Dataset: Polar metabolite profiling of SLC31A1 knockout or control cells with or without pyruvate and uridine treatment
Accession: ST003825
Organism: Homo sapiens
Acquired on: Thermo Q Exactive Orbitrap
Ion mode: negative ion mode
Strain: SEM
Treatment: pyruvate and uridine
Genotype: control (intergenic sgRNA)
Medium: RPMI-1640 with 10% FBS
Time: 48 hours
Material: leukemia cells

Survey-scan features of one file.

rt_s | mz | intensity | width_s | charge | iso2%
695 | 312.008 | 1.8e5 | 31 | - | -
695 | 235.010 | 1.7e5 | 14 | - | -
695 | 292.068 | 1.1e5 | 41 | - | -
696 | 187.025 | 1.6e5 | 14 | - | -
696 | 471.100 | 1.2e5 | 19 | - | -
696 | 172.958 | 1.0e5 | 17 | - | -
696 | 115.040 | 9.6e4 | 23 | - | -
696 | 269.015 | 7.4e4 | 26 | - | -
698 | 426.064 | 7.6e4 | 8 | - | -
698 | 313.004 | 6.7e5 | 43 | - | -
698 | 99.009 | 6.6e5 | 339 | - | -
698 | 425.095 | 4.0e5 | 31 | - | -
698 | 617.156 | 2.5e5 | 12 | 1 | 9
698 | 272.041 | 1.8e5 | 11 | - | -
698 | 611.148 | 1.7e5 | 15 | - | -
698 | 363.094 | 1.7e5 | 12 | 1 | -
698 | 452.082 | 1.2e5 | 10 | - | -
698 | 357.047 | 1.1e5 | 18 | - | -
698 | 123.056 | 9.0e4 | 15 | - | -
698 | 308.073 | 8.2e4 | 9 | - | -
698 | 345.047 | 7.9e4 | 25 | - | -
698 | 145.051 | 7.8e4 | 18 | - | -
698 | 328.980 | 7.2e4 | 9 | - | -
699 | 439.054 | 5.1e5 | 9 | 1 | -
699 | 438.058 | 1.3e5 | 10 | - | -
699 | 261.073 | 7.7e4 | 12 | - | -
699 | 112.999 | 6.9e4 | 8 | - | -
701 | 336.065 | 7.2e4 | 58 | - | -
701 | 186.005 | 5.0e5 | 15 | - | -
701 | 108.004 | 4.4e5 | 26 | - | -
701 | 142.015 | 3.2e5 | 20 | - | -
701 | 265.020 | 2.7e5 | 3 | - | -
701 | 308.979 | 2.5e5 | 14 | - | -
701 | 153.990 | 1.9e5 | 11 | - | -
701 | 211.002 | 9.8e4 | 11 | - | -
701 | 215.978 | 9.6e4 | 12 | - | -
701 | 441.090 | 9.1e4 | 17 | - | -
701 | 304.982 | 8.3e4 | 6 | - | -
701 | 175.033 | 7.4e4 | 8 | - | -
703 | 96.960 | 1.3e6 | 12 | - | -
703 | 217.035 | 5.7e5 | 18 | - | -
703 | 513.091 | 5.7e5 | 14 | - | -
703 | 293.052 | 5.0e5 | 18 | 1 | -
703 | 124.017 | 4.3e5 | 11 | - | -
703 | 125.024 | 3.0e5 | 23 | - | -
703 | 123.009 | 2.5e5 | 18 | - | -
703 | 288.950 | 2.1e5 | 26 | - | -
703 | 261.025 | 1.4e5 | 9 | - | -
703 | 512.095 | 1.3e5 | 15 | - | -
703 | 118.942 | 1.0e5 | 11 | - | -
703 | 426.098 | 9.5e4 | 15 | - | -
703 | 185.112 | 7.3e4 | 14 | - | -
704 | 351.038 | 5.3e5 | 10 | 1 | -
704 | 459.078 | 9.8e4 | 15 | - | -
704 | 198.004 | 5.9e5 | 54 | - | -
704 | 198.986 | 3.9e5 | 41 | - | -
704 | 449.075 | 2.4e5 | 20 | - | -
704 | 135.056 | 2.0e5 | 78 | - | -
704 | 347.026 | 2.0e5 | 17 | - | -
704 | 391.033 | 1.8e5 | 24 | - | -
704 | 511.075 | 1.7e5 | 15 | - | -
704 | 174.041 | 1.2e5 | 18 | - | -
704 | 88.991 | 1.1e5 | 6 | - | -
704 | 523.073 | 9.3e4 | 49 | - | -
704 | 467.068 | 9.2e4 | 13 | - | -
704 | 611.112 | 8.9e4 | 21 | - | -
705 | 362.084 | 4.1e5 | 14 | - | -
705 | 514.094 | 1.0e5 | 14 | - | -
706 | 365.037 | 2.8e5 | 16 | 1 | -
706 | 318.047 | 2.6e5 | 37 | - | -
706 | 320.063 | 2.0e5 | 15 | - | -
706 | 153.946 | 1.6e5 | 23 | - | -
706 | 170.010 | 1.0e5 | 11 | - | -
706 | 139.004 | 9.0e4 | 35 | - | -
706 | 229.036 | 8.8e4 | 10 | - | -
706 | 448.078 | 7.7e4 | 23 | - | -
706 | 361.041 | 7.1e4 | 14 | - | -
707 | 504.930 | 3.1e5 | 14 | 1 | 13
707 | 482.961 | 1.3e6 | 14 | 1 | 5
707 | 153.989 | 3.5e5 | 14 | - | -
707 | 251.962 | 2.8e5 | 10 | 2 | -
707 | 390.982 | 1.5e5 | 13 | - | -
707 | 350.042 | 1.5e5 | 14 | - | -
707 | 362.052 | 1.4e5 | 14 | - | -
707 | 155.018 | 1.2e5 | 20 | - | -
707 | 379.069 | 1.1e5 | 6 | - | -
707 | 140.035 | 8.3e4 | 8 | - | -
709 | 197.976 | 9.8e5 | 17 | - | -
709 | 233.030 | 2.1e5 | 7 | - | -
709 | 197.970 | 1.9e5 | 9 | - | -
709 | 118.030 | 1.3e5 | 8 | - | -
709 | 112.012 | 1.2e5 | 40 | - | -
709 | 290.968 | 1.1e5 | 7 | - | -
709 | 123.986 | 8.6e4 | 6 | - | -
710 | 153.946 | 3.6e5 | 12 | - | -
710 | 443.021 | 3.5e5 | 12 | - | -
710 | 112.988 | 3.0e5 | 41 | - | -
710 | 197.965 | 1.3e5 | 6 | - | -
710 | 153.983 | 1.1e5 | 8 | - | -
710 | 491.105 | 1.1e5 | 12 | - | -
